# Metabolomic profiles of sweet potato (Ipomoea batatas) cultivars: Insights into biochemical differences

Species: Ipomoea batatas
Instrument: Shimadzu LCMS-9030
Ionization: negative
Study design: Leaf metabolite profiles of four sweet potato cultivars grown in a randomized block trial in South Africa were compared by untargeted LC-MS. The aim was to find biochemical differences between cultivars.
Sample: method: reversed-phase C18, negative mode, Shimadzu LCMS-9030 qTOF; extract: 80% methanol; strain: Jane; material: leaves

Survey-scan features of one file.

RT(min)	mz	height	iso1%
3.97	581.1913	1.2e3	-
3.97	134.0361	3.0e3	-
3.97	193.3760	2.7e3	-
3.97	193.3617	2.4e3	-
3.97	475.2195	1.9e3	-
3.97	193.5680	1.8e3	-
3.97	707.2780	1.4e3	-
3.97	515.5056	1.4e3	-
3.97	870.2037	1.3e3	-
3.97	193.7007	1.3e3	-
3.97	193.9484	1.2e3	-
3.97	967.2019	1.2e3	-
3.97	194.0133	1.2e3	-
3.97	511.0900	1.1e3	-
3.97	193.9139	1.1e3	-
3.97	551.1208	3.8e3	34
3.97	193.3432	2.9e3	-
3.97	353.0674	2.4e3	-
3.97	373.1505	2.4e3	-
3.97	692.1369	2.4e3	-
3.97	585.2226	2.1e3	-
3.97	193.4253	2.0e3	-
3.97	193.4453	1.8e3	-
3.97	179.0347	1.7e3	-
3.97	583.2063	1.7e3	-
3.97	193.5013	1.7e3	-
3.97	193.6671	1.7e3	-
3.97	707.2855	1.5e3	-
3.97	797.1955	1.4e3	-
3.97	977.2415	1.3e3	-
3.97	193.8793	1.3e3	-
3.97	514.9931	1.3e3	-
3.97	945.2126	1.2e3	-
3.97	665.1523	1.2e3	-
3.97	623.1504	1.1e3	-
3.97	515.6722	1.1e3	-
3.98	723.1579	3.8e3	-
3.98	693.2805	3.2e3	55
3.98	647.1420	2.6e3	47
3.98	193.4122	2.1e3	-
3.98	897.2092	2.0e3	57
3.98	872.1793	1.7e3	-
3.98	825.1873	1.4e3	-
3.98	799.2096	1.3e3	-
3.98	423.1318	1.3e3	-
3.98	453.0847	1.3e3	-
3.98	193.9954	1.2e3	-
3.98	193.8963	1.2e3	-
3.98	515.3860	1.2e3	-
3.98	559.1437	2.1e3	-
3.98	911.1399	1.8e3	44
3.98	829.2192	1.7e3	-
3.98	449.1491	1.5e3	-
3.98	493.1757	1.5e3	-
3.98	751.1552	1.4e3	-
3.98	193.9297	1.3e3	-
3.98	514.6148	1.2e3	-
3.98	635.1965	1.2e3	-
3.98	440.0212	1.1e3	-
3.98	452.0736	1.1e3	-
3.99	677.2727	1.9e3	50
3.99	625.1233	1.9e3	-
3.99	306.0987	1.5e3	-
3.99	193.6858	1.1e3	-
3.99	527.0511	4.0e3	31
3.99	793.1638	2.3e3	-
3.99	715.1305	2.2e3	50
3.99	405.1810	2.2e3	-
3.99	193.3943	1.8e3	-
3.99	661.1790	1.8e3	-
3.99	815.2148	1.8e3	-
3.99	415.1542	1.5e3	-
3.99	579.1338	1.3e3	-
3.99	673.1224	1.9e3	52
3.99	579.1363	1.4e3	-
3.99	516.7180	1.3e3	-
3.99	507.1259	1.2e3	-
3.99	573.1680	1.1e3	-
4.00	823.2154	1.9e3	49
4.00	779.1499	3.8e3	48
4.00	134.0005	2.5e3	-
4.00	516.3217	1.5e3	-
4.00	690.1459	1.3e3	-
4.00	537.2037	1.1e3	-
4.01	855.1874	2.7e3	59
4.01	502.2663	2.1e3	-
4.01	681.1744	1.5e3	-
4.01	497.1096	1.3e3	-
4.01	679.2634	2.8e3	-
4.01	641.2250	2.2e3	-
4.01	676.1459	1.8e3	-
4.01	493.1418	1.7e3	-
4.01	343.1544	1.3e3	-
4.01	794.1674	1.3e3	-
4.01	929.2124	1.2e3	-
4.01	689.2482	1.1e3	-
4.01	896.2016	1.1e3	-
4.01	345.1090	1.9e3	-
4.01	684.2539	1.8e3	50
4.01	349.1502	1.6e3	-
4.01	999.2768	1.4e3	-
4.01	515.6272	1.2e3	-
4.01	839.1865	1.1e3	-
4.02	505.1093	2.6e3	-
4.02	943.2022	1.2e3	-
4.02	329.1085	1.1e3	-
4.02	515.9819	1.1e3	-
4.02	519.2457	4.0e3	-
4.02	404.1801	2.7e3	-
4.02	701.1298	2.6e3	42
4.02	515.3626	2.2e3	-
4.02	515.2295	2.1e3	-
4.02	497.3359	1.9e3	-
4.02	447.1674	1.6e3	-
4.02	598.2237	1.4e3	-
4.02	548.2414	1.3e3	-
4.02	642.2294	1.1e3	-
4.03	449.1839	4.0e3	-
4.03	695.2924	2.0e3	-
4.03	513.2010	1.6e3	-
4.03	440.1654	1.6e3	-
4.03	281.1392	1.2e3	-
4.03	549.1298	1.2e3	-
4.03	649.2920	1.1e3	-
4.03	885.1910	2.8e3	58
4.03	477.2350	1.9e3	-
4.03	783.1912	1.5e3	-
4.03	553.1935	1.4e3	-
4.03	457.1721	1.1e3	-
4.03	597.2201	3.7e3	-
4.03	705.1465	3.4e3	-
4.03	576.1450	2.8e3	-
4.03	515.0139	2.0e3	-
4.03	739.1504	1.5e3	-
4.03	734.1481	1.3e3	-
4.03	680.2669	1.1e3	-
4.04	317.0703	2.4e3	-
4.04	431.1361	2.3e3	-
4.04	697.3082	2.0e3	-
4.04	553.2300	1.5e3	-
4.04	611.1794	1.2e3	-
4.04	642.2294	1.1e3	-
4.04	519.1451	3.9e3	30
4.04	547.2400	3.3e3	-
4.04	331.1224	1.9e3	-
4.04	415.1247	1.8e3	-
4.04	307.0858	1.6e3	-
4.04	597.3876	1.6e3	52
4.04	663.1375	1.4e3	57
4.04	435.0948	1.4e3	-
4.05	521.1700	2.6e3	43
4.05	687.1155	1.6e3	-
4.05	549.0976	1.2e3	-
4.05	781.2026	2.9e3	30
4.05	451.1637	2.8e3	-
4.05	609.2207	2.7e3	-
4.05	569.1204	2.4e3	-
4.05	397.1509	2.2e3	-
4.05	619.1714	2.0e3	-
4.05	733.1430	1.7e3	-
4.05	587.2367	1.6e3	-
4.05	659.2579	1.5e3	-
4.05	541.2286	1.3e3	-
4.05	825.1724	1.3e3	-
4.05	833.1985	1.3e3	-
4.05	573.1257	1.2e3	-
4.05	563.3077	1.2e3	-
4.05	681.1637	1.1e3	-
4.05	475.2556	3.6e3	-
4.05	385.1528	2.1e3	-
4.05	520.2466	2.1e3	-
4.05	517.2664	1.9e3	-
4.05	883.1793	1.5e3	-
4.05	565.2332	1.3e3	-
4.05	699.2876	1.1e3	-
4.06	289.1116	2.2e3	-
4.06	537.2095	1.3e3	-
4.06	847.2488	1.2e3	-
4.06	500.1870	2.7e3	-
4.06	710.1735	1.5e3	-
4.06	807.2474	1.4e3	-
4.06	629.1827	1.1e3	-
4.07	495.1513	3.9e3	34
4.07	539.2254	2.2e3	38
4.07	625.1486	1.9e3	-
4.07	706.1517	1.8e3	-
4.07	585.1828	1.6e3	-
4.07	547.1934	1.5e3	-
4.07	523.1812	1.4e3	-
4.07	193.1477	1.4e3	-
4.07	511.1762	1.3e3	-
4.07	450.2126	1.2e3	-
4.07	429.1724	4.1e3	-
4.07	805.2367	1.5e3	-
4.07	446.1913	1.5e3	-
4.07	475.1254	1.5e3	-
4.07	639.1375	1.4e3	52
4.07	927.2612	1.3e3	-
4.07	677.2758	1.2e3	-
4.07	610.2166	1.2e3	-
